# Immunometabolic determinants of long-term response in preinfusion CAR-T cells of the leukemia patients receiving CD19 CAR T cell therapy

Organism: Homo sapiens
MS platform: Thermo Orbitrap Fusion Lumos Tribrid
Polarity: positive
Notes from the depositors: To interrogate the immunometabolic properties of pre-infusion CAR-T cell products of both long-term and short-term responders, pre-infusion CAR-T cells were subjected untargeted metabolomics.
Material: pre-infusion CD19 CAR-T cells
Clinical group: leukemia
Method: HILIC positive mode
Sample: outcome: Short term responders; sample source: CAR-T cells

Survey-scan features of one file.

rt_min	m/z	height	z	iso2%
3.75	83.060	8.5e5	-	-
3.75	101.071	7.1e5	-	-
3.75	265.144	8.6e4	-	-
3.76	282.279	1.9e5	1	-
3.77	87.055	5.0e5	-	-
3.77	125.096	8.5e4	-	-
3.79	766.537	2.1e5	-	-
3.79	232.998	1.9e5	-	-
3.79	410.374	1.5e5	-	-
3.80	127.098	9.2e4	-	-
3.82	98.071	8.4e5	-	-
3.82	85.076	6.4e5	-	-
3.82	124.087	5.2e5	-	-
3.83	178.286	2.3e5	-	-
3.85	100.076	7.3e5	-	-
3.85	197.001	9.3e4	-	-
3.86	195.102	8.4e4	-	-
3.87	124.087	9.6e5	-	-
3.87	202.227	9.7e4	-	-
3.89	790.574	1.0e5	-	-
3.90	178.283	3.8e5	-	-
3.91	83.060	8.2e5	-	-
3.91	792.590	2.4e5	1	-
3.92	110.071	2.7e5	-	-
3.92	140.082	1.8e5	-	-
3.92	126.103	1.0e5	-	-
3.92	126.066	9.7e4	-	-
3.94	396.979	9.4e4	-	-
3.96	115.086	8.5e5	-	-
3.96	795.609	2.8e5	-	-
3.96	186.993	1.9e5	-	-
3.96	160.133	1.1e5	-	-
3.97	766.574	5.1e5	1	-
3.97	186.212	9.9e4	-	-
3.97	537.879	9.8e4	-	-
3.99	520.335	8.8e4	-	-
4.01	740.522	8.8e4	-	-
4.02	794.605	5.6e5	-	-
4.02	214.987	5.6e5	-	-
4.03	137.046	8.0e5	-	-
4.03	100.076	6.8e5	-	-
4.03	155.974	1.1e5	-	-
4.03	195.102	8.5e4	-	-
4.04	85.076	6.7e5	-	-
4.06	100.076	5.9e5	-	-
4.06	796.620	4.0e5	1	-
4.07	133.101	8.6e4	-	-
4.08	115.086	6.7e5	-	-
4.08	373.963	8.5e4	-	-
4.09	83.060	9.1e5	1	-
4.09	768.590	6.7e5	-	-
4.09	251.164	1.0e5	-	-
4.09	151.975	8.9e4	-	-
4.10	113.107	6.1e5	-	-
4.10	167.964	2.1e5	-	-
4.11	186.231	8.8e4	-	-
4.12	163.968	5.9e5	-	-
4.12	426.369	8.3e4	-	-
4.13	769.594	3.5e5	-	-
4.13	770.604	3.0e5	-	-
4.13	798.599	2.1e5	-	-
4.13	116.143	1.2e5	-	-
4.13	438.379	1.0e5	-	-
4.14	100.076	6.4e5	-	-
4.14	178.285	4.6e5	-	-
4.14	796.583	1.7e5	1	-
4.14	745.594	1.6e5	-	-
4.14	772.621	1.6e5	-	-
4.14	343.295	8.6e4	-	-
4.15	780.553	3.2e5	1	-
4.15	230.175	1.1e5	-	-
4.15	798.635	1.1e5	-	-
4.15	742.574	9.7e4	-	-
4.16	472.411	9.6e4	-	-
4.16	186.212	8.6e4	-	-
4.17	124.087	5.9e5	-	-
4.17	85.076	5.8e5	-	-
4.17	101.060	8.9e4	-	-
4.20	266.106	8.5e4	-	-
4.22	178.285	5.7e5	-	-
4.22	744.590	3.4e5	-	-
4.22	205.004	1.1e5	-	-
4.23	772.584	5.3e5	-	-
4.23	87.400	2.7e5	-	-
4.23	716.559	2.1e5	1	-
4.23	87.401	1.7e5	-	-
4.23	775.546	1.4e5	-	-
4.23	87.511	1.2e5	-	-
4.23	799.603	1.1e5	-	-
4.23	771.608	1.1e5	-	-
4.23	158.972	9.8e4	-	-
4.24	754.536	1.1e5	-	-
4.24	377.229	1.0e5	-	-
4.25	776.558	4.2e5	1	-
4.25	206.992	2.3e5	-	-
4.25	433.255	8.7e4	-	-
4.26	83.060	8.3e5	1	-
4.26	774.543	2.7e5	-	-
4.27	774.600	7.3e5	-	-
4.27	100.076	6.5e5	-	-
4.27	747.610	5.1e5	-	-
4.27	773.588	2.8e5	-	-
4.28	178.283	5.0e5	-	-
4.29	115.086	5.4e5	-	-
4.29	202.089	1.2e5	-	-
4.30	775.604	3.5e5	-	-
4.30	779.577	1.6e5	1	-
4.30	611.185	1.6e5	-	-
4.30	748.613	1.1e5	-	-
4.31	748.527	8.2e5	1	-
4.31	228.020	7.6e5	-	-
4.31	751.546	6.9e5	-	-
4.31	84.509	6.4e5	-	-
4.31	718.574	6.0e5	-	-
4.31	756.553	4.6e5	1	-
4.31	84.511	3.4e5	-	-
4.31	165.965	3.3e5	-	-
4.31	208.991	1.7e5	-	-
4.31	690.543	1.4e5	-	-
4.31	612.183	1.3e5	-	-
4.31	190.145	1.1e5	-	-
4.31	84.285	1.1e5	-	-
4.31	738.543	8.9e4	-	-
4.32	204.995	4.1e5	-	-
4.32	84.621	2.8e5	-	-
4.32	84.622	1.4e5	-	-
4.32	435.270	9.5e4	-	-
4.33	778.573	3.1e5	-	-
4.35	83.060	8.1e5	-	-
4.35	178.286	6.4e5	-	-
4.35	100.076	6.0e5	-	-
4.35	184.073	3.8e5	-	-
4.35	122.081	2.1e5	-	-
4.35	754.570	1.9e5	-	-
4.35	98.984	1.3e5	-	-
4.35	325.201	1.2e5	-	-
4.35	124.084	1.0e5	-	-
4.35	691.546	9.4e4	-	-
4.35	170.165	9.2e4	-	-
4.35	118.123	8.8e4	-	-
4.35	611.539	8.8e4	-	-
4.36	746.569	9.6e5	1	23
4.36	730.538	4.2e5	1	-
4.36	286.073	2.7e5	-	-
4.36	719.578	2.6e5	1	-
4.36	583.508	2.2e5	1	-
4.36	81.394	1.4e5	-	-
4.36	609.524	1.0e5	-	-
4.36	550.628	9.3e4	-	-
4.36	289.257	8.8e4	-	-
4.37	113.107	5.4e5	-	-
4.37	178.283	5.3e5	-	-
4.38	722.511	2.2e5	1	-
4.38	361.274	1.2e5	-	-
4.38	364.261	9.5e4	-	-
4.38	791.610	9.3e4	-	-
4.39	735.572	7.2e5	1	-
4.39	728.558	1.2e5	-	-
4.39	344.228	1.1e5	-	-
4.39	186.230	1.1e5	-	-
4.39	137.059	1.1e5	-	-
4.39	194.005	8.4e4	-	-
4.40	790.538	4.1e5	-	-
4.40	704.522	3.3e5	1	-
4.40	721.557	1.4e5	-	-
4.40	727.544	1.1e5	-	-
4.40	118.086	5.4e5	-	-
4.40	178.285	4.6e5	-	-
4.40	169.002	9.9e4	-	-
4.40	417.260	9.3e4	-	-
4.41	83.060	8.6e5	-	-
4.41	373.963	8.7e4	-	-
4.43	692.558	2.7e5	1	-
4.43	199.999	2.0e5	-	-
4.43	791.541	1.9e5	-	-
4.44	792.553	6.9e5	1	-
4.44	794.568	6.8e5	1	-
4.44	720.553	3.0e5	-	-
4.44	796.582	2.9e5	1	-
4.44	628.538	2.0e5	-	-
4.44	625.519	1.8e5	1	-
4.44	246.110	8.4e4	-	-
4.45	118.086	5.5e5	-	-
4.45	764.522	3.7e5	1	-
4.45	702.543	2.6e5	1	-
4.45	700.527	1.2e5	-	-
4.45	164.107	8.5e4	-	-
4.47	664.527	1.0e5	-	-
4.48	740.522	5.2e5	1	-
4.48	770.566	4.6e5	1	-
4.48	178.283	4.1e5	-	-
4.48	196.004	1.6e5	-	-
4.48	423.271	1.0e5	-	-
4.49	214.253	5.3e5	1	-
4.49	256.300	5.1e5	1	-
4.49	253.145	4.3e5	1	-
4.49	403.426	4.3e5	1	-
4.49	678.507	2.5e5	1	-
4.49	157.133	1.7e5	-	-
4.49	87.044	1.6e5	-	-
